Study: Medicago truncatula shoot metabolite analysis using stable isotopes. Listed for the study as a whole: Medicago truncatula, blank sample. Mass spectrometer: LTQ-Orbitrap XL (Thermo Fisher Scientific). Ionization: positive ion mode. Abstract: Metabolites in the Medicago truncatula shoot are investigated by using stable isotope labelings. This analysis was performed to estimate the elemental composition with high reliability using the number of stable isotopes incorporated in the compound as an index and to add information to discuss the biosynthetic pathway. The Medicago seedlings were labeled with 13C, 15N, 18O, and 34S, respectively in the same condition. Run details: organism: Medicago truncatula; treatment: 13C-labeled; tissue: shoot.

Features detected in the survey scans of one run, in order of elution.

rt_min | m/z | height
51.81 | 768.684 | 3.1e5
51.84 | 764.671 | 3.3e5
51.84 | 763.668 | 2.7e5
51.84 | 762.664 | 2.0e5
51.84 | 761.661 | 1.4e5
51.88 | 766.678 | 3.9e5
51.88 | 765.674 | 3.7e5
51.88 | 767.681 | 3.5e5
51.92 | 366.374 | 1.7e5
52.03 | 867.637 | 2.3e5
52.03 | 869.643 | 2.0e5
52.03 | 864.627 | 1.5e5
52.03 | 336.327 | 1.2e5
52.07 | 868.640 | 2.3e5
52.07 | 866.633 | 2.0e5
52.07 | 865.630 | 1.8e5
52.07 | 863.685 | 1.5e5
52.07 | 862.681 | 1.3e5
52.15 | 885.332 | 2.1e5
52.19 | 280.264 | 2.6e5
52.22 | 450.322 | 1.8e5
52.26 | 629.476 | 1.9e5
52.26 | 639.558 | 1.4e5
52.34 | 679.550 | 1.8e5
52.38 | 674.595 | 1.6e5
52.49 | 427.246 | 2.0e5
52.67 | 962.670 | 1.9e5
52.71 | 554.177 | 5.6e5
52.71 | 371.102 | 2.2e5
52.74 | 619.531 | 3.3e5
52.82 | 924.272 | 1.4e5
52.82 | 572.526 | 1.4e5
53.24 | 765.674 | 4.6e5
53.24 | 764.671 | 3.9e5
53.24 | 768.684 | 3.4e5
53.24 | 763.667 | 3.3e5
53.24 | 762.664 | 2.5e5
53.24 | 761.661 | 1.9e5
53.27 | 766.677 | 4.6e5
53.27 | 767.681 | 4.1e5
53.27 | 732.563 | 1.6e5
53.27 | 760.657 | 1.4e5
53.39 | 633.525 | 2.7e5
53.39 | 634.528 | 2.5e5
53.39 | 632.521 | 2.2e5
53.39 | 635.531 | 2.0e5
53.39 | 631.518 | 2.0e5
53.39 | 636.535 | 1.4e5
53.39 | 630.515 | 1.2e5
53.55 | 1072.310 | 3.9e5
53.55 | 610.185 | 2.5e5
53.55 | 999.777 | 1.5e5
53.55 | 1004.732 | 1.4e5
53.55 | 998.773 | 1.2e5
53.75 | 429.374 | 5.6e5
53.75 | 679.550 | 1.4e5
54.30 | 646.594 | 3.8e5
54.30 | 647.598 | 3.4e5
54.30 | 645.591 | 3.2e5
54.30 | 648.601 | 2.8e5
54.30 | 857.719 | 2.7e5
54.30 | 644.588 | 2.6e5
54.30 | 643.584 | 1.9e5
54.34 | 642.581 | 1.2e5
54.38 | 858.722 | 3.2e5
54.38 | 859.725 | 3.1e5
54.38 | 856.715 | 2.3e5
54.38 | 855.712 | 1.5e5
54.38 | 854.709 | 1.2e5
54.46 | 827.681 | 5.1e5
54.50 | 826.677 | 3.7e5
54.50 | 832.636 | 2.7e5
54.50 | 825.674 | 2.3e5
54.50 | 824.671 | 1.6e5
54.54 | 835.646 | 5.1e5
54.54 | 836.649 | 4.9e5
54.54 | 834.643 | 4.4e5
54.54 | 833.639 | 3.6e5
54.54 | 831.633 | 1.8e5
54.77 | 256.264 | 4.3e5
55.08 | 848.622 | 2.6e5
55.08 | 850.629 | 2.6e5
55.08 | 847.619 | 2.0e5
55.08 | 845.612 | 1.3e5
55.11 | 849.626 | 2.7e5
55.11 | 846.616 | 1.7e5
55.11 | 844.670 | 1.3e5
55.29 | 679.550 | 3.0e5
55.83 | 850.253 | 2.4e5
55.91 | 798.610 | 5.0e5
56.02 | 803.566 | 5.5e5
56.02 | 776.234 | 4.6e5
56.06 | 282.280 | 1.6e5
56.34 | 784.595 | 2.6e5
56.43 | 789.550 | 2.7e5
56.51 | 728.524 | 1.3e5
56.59 | 602.543 | 1.8e5
56.67 | 603.547 | 1.6e5
56.67 | 601.540 | 1.5e5
56.67 | 600.537 | 1.4e5
